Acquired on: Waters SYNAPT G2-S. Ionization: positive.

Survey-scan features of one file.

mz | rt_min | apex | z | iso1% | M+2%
187.924 | 2.18 | 9.8e1 | - | - | -
288.922 | 2.18 | 9.8e1 | - | - | -
290.074 | 2.18 | 9.8e1 | - | - | -
150.914 | 2.20 | 1.9e2 | - | - | -
232.927 | 2.20 | 1.8e2 | - | - | -
282.905 | 2.20 | 1.1e2 | - | - | -
290.887 | 2.20 | 1.0e2 | - | - | -
287.889 | 2.22 | 2.1e2 | - | - | -
199.995 | 2.22 | 1.7e2 | - | - | -
232.944 | 2.22 | 1.5e2 | - | - | -
143.998 | 2.22 | 9.5e1 | - | - | -
209.929 | 2.25 | 1.6e2 | - | - | -
287.924 | 2.25 | 1.3e2 | - | - | -
143.039 | 2.25 | 1.2e2 | - | - | -
158.976 | 2.25 | 1.1e2 | - | - | -
206.915 | 2.26 | 2.2e2 | - | - | -
297.874 | 2.26 | 1.4e2 | - | - | -
334.832 | 2.26 | 1.3e2 | - | - | -
184.958 | 2.26 | 1.2e2 | - | - | -
242.884 | 2.26 | 1.2e2 | - | - | -
302.818 | 2.26 | 9.6e1 | - | - | -
156.890 | 2.26 | 9.5e1 | - | - | -
170.989 | 2.28 | 3.2e2 | - | - | -
274.880 | 2.28 | 1.7e2 | - | - | -
216.938 | 2.28 | 1.5e2 | - | - | -
276.910 | 2.28 | 1.3e2 | - | - | -
248.967 | 2.28 | 1.2e2 | - | - | -
244.866 | 2.28 | 1.0e2 | - | - | -
272.879 | 2.30 | 1.8e2 | - | - | -
352.195 | 2.30 | 1.8e2 | - | - | -
380.225 | 2.30 | 1.2e2 | - | - | -
430.244 | 2.30 | 1.1e2 | - | - | -
231.900 | 2.30 | 1.1e2 | - | - | -
170.978 | 2.31 | 5.1e2 | - | - | -
114.965 | 2.31 | 2.6e2 | - | - | -
129.979 | 2.31 | 1.8e2 | - | - | -
270.917 | 2.31 | 1.4e2 | - | - | -
222.959 | 2.31 | 1.1e2 | - | - | -
160.917 | 2.31 | 1.1e2 | - | - | -
298.883 | 2.31 | 9.7e1 | - | - | -
172.943 | 2.31 | 9.5e1 | - | - | -
236.939 | 2.33 | 2.3e2 | - | - | -
208.956 | 2.33 | 1.5e2 | - | - | -
276.897 | 2.33 | 1.4e2 | - | - | -
194.940 | 2.33 | 1.4e2 | - | - | -
218.107 | 2.33 | 1.2e2 | - | - | -
185.114 | 2.33 | 1.0e2 | - | - | -
256.902 | 2.33 | 9.8e1 | - | - | -
142.961 | 2.35 | 1.8e2 | - | - | -
242.889 | 2.35 | 1.3e2 | - | - | -
334.872 | 2.35 | 1.2e2 | - | - | -
279.866 | 2.35 | 1.2e2 | - | - | -
125.986 | 2.35 | 1.0e2 | - | - | -
195.936 | 2.35 | 9.6e1 | - | - | -
258.887 | 2.36 | 2.4e2 | - | - | -
259.894 | 2.36 | 1.6e2 | - | - | -
220.934 | 2.36 | 1.5e2 | - | - | -
218.937 | 2.36 | 1.2e2 | - | - | -
318.050 | 2.36 | 1.1e2 | - | - | -
156.078 | 2.36 | 1.0e2 | - | - | -
218.866 | 2.39 | 2.5e2 | - | - | -
140.960 | 2.39 | 1.9e2 | - | - | -
196.002 | 2.39 | 1.4e2 | - | - | -
365.106 | 2.39 | 1.2e2 | - | - | -
108.959 | 2.39 | 9.4e1 | - | - | -
136.922 | 2.41 | 2.7e2 | - | - | -
281.052 | 2.41 | 1.6e2 | - | - | -
145.990 | 2.41 | 1.4e2 | - | - | -
391.286 | 2.41 | 1.2e2 | - | - | -
187.923 | 2.41 | 9.7e1 | - | - | -
156.962 | 2.43 | 5.5e2 | - | - | -
208.985 | 2.43 | 1.4e2 | - | - | -
193.906 | 2.43 | 1.3e2 | - | - | -
272.931 | 2.43 | 1.2e2 | - | - | -
217.939 | 2.43 | 1.1e2 | - | - | -
288.855 | 2.43 | 1.0e2 | - | - | -
172.939 | 2.43 | 1.0e2 | - | - | -
269.917 | 2.44 | 2.4e2 | - | - | -
196.922 | 2.44 | 1.9e2 | - | - | -
194.907 | 2.44 | 1.1e2 | - | - | -
188.923 | 2.44 | 1.0e2 | - | - | -
299.293 | 2.46 | 1.5e2 | - | - | -
232.908 | 2.46 | 1.5e2 | - | - | -
157.045 | 2.48 | 2.6e2 | - | - | -
198.985 | 2.48 | 1.7e2 | - | - | -
161.133 | 2.48 | 1.5e2 | - | - | -
209.932 | 2.48 | 1.3e2 | - | - | -
143.997 | 2.48 | 1.1e2 | - | - | -
285.875 | 2.48 | 1.1e2 | - | - | -
243.883 | 2.48 | 1.0e2 | - | - | -
240.890 | 2.48 | 9.7e1 | - | - | -
136.931 | 2.49 | 6.3e2 | - | - | -
280.874 | 2.49 | 2.2e2 | - | - | -
234.933 | 2.49 | 1.8e2 | - | - | -
197.988 | 2.49 | 1.7e2 | - | - | -
295.194 | 2.49 | 1.5e2 | - | - | -
279.864 | 2.49 | 1.3e2 | - | - | -
220.872 | 2.49 | 1.3e2 | - | - | -
175.920 | 2.49 | 1.1e2 | - | - | -
272.878 | 2.51 | 1.6e2 | - | - | -
244.936 | 2.51 | 1.6e2 | - | - | -
141.935 | 2.51 | 1.2e2 | - | - | -
393.219 | 2.51 | 1.1e2 | - | - | -
159.013 | 2.54 | 1.5e2 | - | - | -
194.936 | 2.54 | 1.3e2 | - | - | -
270.884 | 2.54 | 1.2e2 | - | - | -
177.948 | 2.56 | 2.5e2 | - | - | -
189.000 | 2.56 | 2.1e2 | - | - | -
212.965 | 2.56 | 1.6e2 | - | - | -
288.924 | 2.56 | 1.2e2 | - | - | -
207.946 | 2.56 | 1.1e2 | - | - | -
140.965 | 2.57 | 2.0e2 | - | - | -
134.039 | 2.57 | 1.4e2 | - | - | -
286.890 | 2.57 | 1.2e2 | - | - | -
153.066 | 2.57 | 1.2e2 | - | - | -
217.860 | 2.57 | 1.1e2 | - | - | -
160.965 | 2.57 | 1.0e2 | - | - | -
264.873 | 2.59 | 1.6e2 | - | - | -
132.970 | 2.59 | 1.1e2 | - | - | -
226.925 | 2.59 | 1.0e2 | - | - | -
210.902 | 2.59 | 9.8e1 | - | - | -
280.872 | 2.61 | 2.5e2 | - | - | -
236.936 | 2.61 | 1.6e2 | - | - | -
150.915 | 2.61 | 1.4e2 | - | - | -
171.013 | 2.61 | 9.5e1 | - | - | -
220.904 | 2.62 | 1.7e2 | - | - | -
142.966 | 2.62 | 1.4e2 | - | - | -
189.941 | 2.62 | 1.3e2 | - | - | -
143.959 | 2.62 | 1.1e2 | - | - | -
132.977 | 2.62 | 1.1e2 | - | - | -
258.151 | 2.62 | 1.0e2 | - | - | -
218.868 | 2.64 | 2.5e2 | - | - | -
208.913 | 2.64 | 1.4e2 | - | - | -
208.956 | 2.64 | 1.3e2 | - | - | -
284.893 | 2.66 | 2.2e2 | - | - | -
190.944 | 2.66 | 1.7e2 | - | - | -
218.941 | 2.66 | 1.5e2 | - | - | -
286.921 | 2.66 | 1.5e2 | - | - | -
196.002 | 2.66 | 1.4e2 | - | - | -
205.931 | 2.66 | 1.2e2 | - | - | -
311.167 | 2.66 | 1.2e2 | - | - | -
293.847 | 2.66 | 9.6e1 | - | - | -
140.962 | 2.69 | 3.2e2 | - | - | -
284.890 | 2.69 | 1.4e2 | - | - | -
197.988 | 2.69 | 1.3e2 | - | - | -
275.886 | 2.69 | 1.1e2 | - | - | -
242.921 | 2.69 | 9.7e1 | - | - | -
224.927 | 2.70 | 1.8e2 | - | - | -
296.849 | 2.70 | 1.1e2 | - | - | -
152.953 | 2.72 | 5.3e2 | - | - | -
258.885 | 2.72 | 2.3e2 | - | - | -
277.858 | 2.72 | 1.2e2 | - | - | -
167.019 | 2.72 | 1.2e2 | - | - | -
272.882 | 2.72 | 1.1e2 | - | - | -
293.109 | 2.72 | 9.9e1 | - | - | -
234.932 | 2.74 | 1.7e2 | - | - | -
270.888 | 2.74 | 1.4e2 | - | - | -
150.027 | 2.74 | 1.2e2 | - | - | -
244.918 | 2.74 | 1.2e2 | - | - | -
220.906 | 2.74 | 1.2e2 | - | - | -
172.975 | 2.74 | 1.1e2 | - | - | -
190.996 | 2.74 | 1.0e2 | - | - | -
276.901 | 2.75 | 1.2e2 | - | - | -
334.876 | 2.75 | 1.0e2 | - | - | -
290.891 | 2.75 | 9.7e1 | - | - | -
276.907 | 2.77 | 1.8e2 | - | - | -
171.978 | 2.77 | 1.4e2 | - | - | -
203.940 | 2.77 | 1.1e2 | - | - | -
212.017 | 2.77 | 9.6e1 | - | - | -
192.940 | 2.79 | 3.4e2 | - | - | -
218.107 | 2.79 | 1.4e2 | - | - | -
156.890 | 2.79 | 1.2e2 | - | - | -
220.182 | 2.79 | 1.0e2 | - | - | -
271.915 | 2.79 | 1.0e2 | - | - | -
144.997 | 2.80 | 1.7e2 | - | - | -
131.084 | 2.80 | 1.2e2 | - | - | -
292.889 | 2.80 | 1.1e2 | - | - | -
104.009 | 2.83 | 2.6e2 | - | - | -
142.963 | 2.83 | 2.0e2 | - | - | -
200.973 | 2.83 | 1.9e2 | - | - | -
196.003 | 2.83 | 1.2e2 | - | - | -
239.238 | 2.83 | 1.0e2 | - | - | -
254.868 | 2.83 | 9.8e1 | - | - | -
221.163 | 2.83 | 9.7e1 | - | - | -
260.889 | 2.83 | 9.7e1 | - | - | -
225.911 | 2.83 | 9.7e1 | - | - | -
134.942 | 2.85 | 6.2e2 | - | - | -
196.132 | 2.85 | 2.0e2 | - | - | -
158.971 | 2.85 | 1.3e2 | - | - | -
108.959 | 2.85 | 1.1e2 | - | - | -
212.938 | 2.85 | 1.1e2 | - | - | -
195.965 | 2.85 | 1.1e2 | - | - | -
210.980 | 2.85 | 1.0e2 | - | - | -
217.860 | 2.85 | 1.0e2 | - | - | -
212.902 | 2.85 | 1.0e2 | - | - | -
125.963 | 2.87 | 1.1e2 | - | - | -
217.957 | 2.87 | 1.0e2 | - | - | -
225.131 | 2.88 | 1.6e2 | - | - | -
196.918 | 2.88 | 1.5e2 | - | - | -
139.050 | 2.88 | 1.3e2 | - | - | -
114.092 | 2.88 | 1.0e2 | - | - | -
281.051 | 2.90 | 1.5e2 | - | - | -
212.965 | 2.90 | 1.3e2 | - | - | -
318.052 | 2.90 | 1.1e2 | - | - | -
224.913 | 2.90 | 1.1e2 | - | - | -
304.892 | 2.90 | 1.0e2 | - | - | -
309.938 | 2.90 | 9.9e1 | - | - | -
128.986 | 2.92 | 1.0e2 | - | - | -
211.914 | 2.93 | 1.3e2 | - | - | -
230.958 | 2.93 | 1.2e2 | - | - | -
185.005 | 2.93 | 1.1e2 | - | - | -
195.931 | 2.93 | 1.0e2 | - | - | -
199.997 | 2.95 | 1.7e2 | - | - | -
232.927 | 2.95 | 1.6e2 | - | - | -
111.011 | 2.95 | 1.4e2 | - | - | -
175.131 | 2.95 | 1.4e2 | - | - | -
318.866 | 2.95 | 1.4e2 | - | - | -
194.938 | 2.95 | 1.3e2 | - | - | -
290.077 | 2.95 | 9.6e1 | - | - | -
129.979 | 2.98 | 1.9e2 | - | - | -
244.936 | 2.98 | 1.4e2 | - | - | -
124.957 | 2.98 | 1.3e2 | - | - | -
275.889 | 2.98 | 1.3e2 | - | - | -
132.975 | 2.98 | 1.2e2 | - | - | -
271.910 | 2.98 | 1.2e2 | - | - | -
278.833 | 2.98 | 1.1e2 | - | - | -
221.163 | 2.98 | 1.1e2 | - | - | -
228.179 | 2.98 | 1.0e2 | - | - | -
159.946 | 2.98 | 9.4e1 | - | - | -
224.128 | 3.00 | 7.7e2 | - | - | -
232.911 | 3.00 | 1.4e2 | - | - | -
270.888 | 3.00 | 1.2e2 | - | - | -
296.904 | 3.01 | 1.3e2 | - | - | -
242.890 | 3.01 | 1.1e2 | - | - | -
246.110 | 3.01 | 1.1e2 | - | - | -
217.860 | 3.01 | 1.0e2 | - | - | -
213.922 | 3.03 | 1.9e2 | - | - | -
232.944 | 3.03 | 1.6e2 | - | - | -
190.947 | 3.03 | 1.6e2 | - | - | -
245.077 | 3.03 | 1.0e2 | - | - | -
242.924 | 3.03 | 1.0e2 | - | - | -
230.955 | 3.03 | 9.9e1 | - | - | -
231.898 | 3.05 | 1.8e2 | - | - | -
172.992 | 3.05 | 1.2e2 | - | - | -
295.197 | 3.05 | 1.1e2 | - | - | -
156.077 | 3.06 | 1.9e2 | - | - | -
138.972 | 3.06 | 1.5e2 | - | - | -
165.902 | 3.06 | 1.4e2 | - | - | -
272.878 | 3.06 | 1.4e2 | - | - | -
262.861 | 3.06 | 1.3e2 | - | - | -
139.050 | 3.06 | 1.2e2 | - | - | -
284.891 | 3.06 | 1.2e2 | - | - | -
208.956 | 3.06 | 1.2e2 | - | - | -
274.877 | 3.06 | 1.2e2 | - | - | -
393.220 | 3.06 | 1.1e2 | - | - | -
218.870 | 3.08 | 1.9e2 | - | - | -
298.880 | 3.08 | 1.3e2 | - | - | -
140.997 | 3.08 | 1.1e2 | - | - | -
296.843 | 3.10 | 1.5e2 | - | - | -
220.872 | 3.10 | 1.4e2 | - | - | -
132.004 | 3.10 | 1.2e2 | - | - | -
174.901 | 3.10 | 1.2e2 | - | - | -
292.865 | 3.10 | 1.1e2 | - | - | -
297.873 | 3.10 | 1.0e2 | - | - | -
173.931 | 3.10 | 1.0e2 | - | - | -
172.976 | 3.13 | 1.2e2 | - | - | -
140.980 | 3.13 | 1.1e2 | - | - | -
258.889 | 3.14 | 1.9e2 | - | - | -
228.895 | 3.14 | 1.7e2 | - | - | -
189.944 | 3.14 | 1.4e2 | - | - | -
194.942 | 3.14 | 1.3e2 | - | - | -
213.161 | 3.14 | 1.3e2 | - | - | -
209.928 | 3.14 | 1.2e2 | - | - | -
309.204 | 3.14 | 1.2e2 | - | - | -
295.894 | 3.14 | 1.2e2 | - | - | -
242.886 | 3.14 | 1.2e2 | - | - | -
233.075 | 3.16 | 2.0e2 | - | - | -
212.919 | 3.16 | 1.6e2 | - | - | -
195.966 | 3.16 | 1.4e2 | - | - | -
186.924 | 3.18 | 1.2e2 | - | - | -
226.926 | 3.18 | 1.2e2 | - | - | -
157.974 | 3.18 | 1.2e2 | - | - | -
234.935 | 3.19 | 1.8e2 | - | - | -
284.896 | 3.19 | 1.5e2 | - | - | -
218.939 | 3.19 | 1.3e2 | - | - | -
172.941 | 3.19 | 1.1e2 | - | - | -
282.864 | 3.19 | 1.1e2 | - | - | -
153.958 | 3.19 | 9.4e1 | - | - | -
140.965 | 3.21 | 2.1e2 | - | - | -
195.121 | 3.21 | 2.0e2 | - | - | -
267.949 | 3.21 | 1.9e2 | - | - | -
119.049 | 3.21 | 1.6e2 | - | - | -
208.133 | 3.21 | 1.3e2 | - | - | -
220.905 | 3.21 | 1.1e2 | - | - | -
242.922 | 3.21 | 1.0e2 | - | - | -
243.880 | 3.21 | 9.8e1 | - | - | -
274.881 | 3.23 | 1.6e2 | - | - | -
194.934 | 3.23 | 1.6e2 | - | - | -
186.965 | 3.23 | 1.4e2 | - | - | -
276.897 | 3.23 | 1.4e2 | - | - | -
119.087 | 3.23 | 1.2e2 | - | - | -
269.917 | 3.24 | 1.7e2 | - | - | -
133.927 | 3.24 | 1.3e2 | - | - | -
293.105 | 3.24 | 1.2e2 | - | - | -
272.882 | 3.24 | 1.2e2 | - | - | -
230.958 | 3.24 | 1.0e2 | - | - | -
267.902 | 3.24 | 1.0e2 | - | - | -
256.264 | 3.24 | 9.9e1 | - | - | -
259.894 | 3.27 | 1.4e2 | - | - | -
128.019 | 3.27 | 1.2e2 | - | - | -
220.179 | 3.27 | 1.1e2 | - | - | -
163.001 | 3.27 | 1.1e2 | - | - | -
290.076 | 3.27 | 9.5e1 | - | - | -
288.919 | 3.29 | 1.6e2 | - | - | -
276.904 | 3.29 | 1.3e2 | - | - | -
209.164 | 3.29 | 1.3e2 | - | - | -
218.928 | 3.29 | 1.2e2 | - | - | -
150.026 | 3.29 | 1.2e2 | - | - | -
150.112 | 3.31 | 3.2e2 | - | - | -
279.863 | 3.31 | 1.2e2 | - | - | -
242.883 | 3.31 | 1.1e2 | - | - | -
282.221 | 3.31 | 1.1e2 | - | - | -
264.900 | 3.32 | 1.4e2 | - | - | -
268.921 | 3.32 | 1.3e2 | - | - | -
114.091 | 3.32 | 1.2e2 | - | - | -
293.847 | 3.32 | 1.1e2 | - | - | -
273.885 | 3.32 | 1.0e2 | - | - | -
277.873 | 3.34 | 1.1e2 | - | - | -
144.994 | 3.36 | 1.6e2 | - | - | -
171.977 | 3.36 | 1.6e2 | - | - | -
175.970 | 3.36 | 1.5e2 | - | - | -
295.195 | 3.36 | 1.4e2 | - | - | -
391.283 | 3.36 | 1.3e2 | - | - | -
217.862 | 3.36 | 1.1e2 | - | - | -
217.941 | 3.36 | 1.1e2 | - | - | -
275.891 | 3.36 | 9.7e1 | - | - | -
156.889 | 3.37 | 1.5e2 | - | - | -
272.877 | 3.37 | 1.4e2 | - | - | -
275.887 | 3.37 | 1.2e2 | - | - | -
196.133 | 3.39 | 2.8e2 | - | - | -
153.003 | 3.39 | 1.6e2 | - | - | -
154.983 | 3.39 | 1.4e2 | - | - | -
194.938 | 3.39 | 1.4e2 | - | - | -
158.972 | 3.39 | 1.3e2 | - | - | -
247.892 | 3.39 | 1.2e2 | - | - | -
238.889 | 3.39 | 1.2e2 | - | - | -
204.966 | 3.39 | 1.1e2 | - | - | -
132.976 | 3.39 | 1.0e2 | - | - | -
102.948 | 3.39 | 9.8e1 | - | - | -
165.983 | 3.42 | 1.7e2 | - | - | -
201.887 | 3.42 | 1.6e2 | - | - | -
279.867 | 3.42 | 1.4e2 | - | - | -
293.108 | 3.42 | 1.4e2 | - | - | -
212.016 | 3.42 | 1.4e2 | - | - | -
274.880 | 3.42 | 1.2e2 | - | - | -
233.079 | 3.42 | 1.0e2 | - | - | -
270.890 | 3.42 | 1.0e2 | - | - | -
288.925 | 3.44 | 1.4e2 | - | - | -
209.929 | 3.44 | 1.1e2 | - | - | -
140.980 | 3.44 | 9.4e1 | - | - | -
281.051 | 3.45 | 1.4e2 | - | - | -
142.960 | 3.45 | 1.2e2 | - | - | -
144.982 | 3.45 | 1.0e2 | - | - | -
173.930 | 3.45 | 1.0e2 | - | - | -
153.959 | 3.45 | 9.5e1 | - | - | -
276.895 | 3.47 | 1.9e2 | - | - | -
234.931 | 3.47 | 1.4e2 | - | - | -
140.980 | 3.47 | 9.4e1 | - | - | -
280.871 | 3.49 | 2.0e2 | - | - | -
172.977 | 3.49 | 1.6e2 | - | - | -
125.108 | 3.49 | 1.4e2 | - | - | -
254.869 | 3.49 | 1.3e2 | - | - | -
262.861 | 3.49 | 1.2e2 | - | - | -
193.906 | 3.49 | 1.1e2 | - | - | -
218.930 | 3.50 | 1.7e2 | - | - | -
185.115 | 3.50 | 1.1e2 | - | - | -
117.959 | 3.50 | 1.1e2 | - | - | -
119.085 | 3.50 | 1.1e2 | - | - | -
143.997 | 3.50 | 9.9e1 | - | - | -
141.936 | 3.52 | 1.8e2 | - | - | -
296.846 | 3.52 | 1.5e2 | - | - | -
286.922 | 3.52 | 1.4e2 | - | - | -
157.962 | 3.52 | 1.3e2 | - | - | -
244.867 | 3.52 | 1.2e2 | - | - | -
232.074 | 3.52 | 1.1e2 | - | - | -
276.908 | 3.54 | 1.6e2 | - | - | -
195.931 | 3.54 | 1.4e2 | - | - | -
168.955 | 3.54 | 1.3e2 | - | - | -
203.939 | 3.54 | 1.3e2 | - | - | -
174.901 | 3.54 | 1.1e2 | - | - | -
195.959 | 3.57 | 1.9e2 | - | - | -
233.099 | 3.57 | 1.9e2 | - | - | -
189.944 | 3.57 | 1.3e2 | - | - | -
233.076 | 3.57 | 1.3e2 | - | - | -
187.925 | 3.57 | 1.2e2 | - | - | -
200.972 | 3.58 | 2.0e2 | - | - | -
167.019 | 3.58 | 1.2e2 | - | - | -
248.966 | 3.58 | 1.1e2 | - | - | -
393.220 | 3.58 | 1.1e2 | - | - | -
242.885 | 3.58 | 1.1e2 | - | - | -
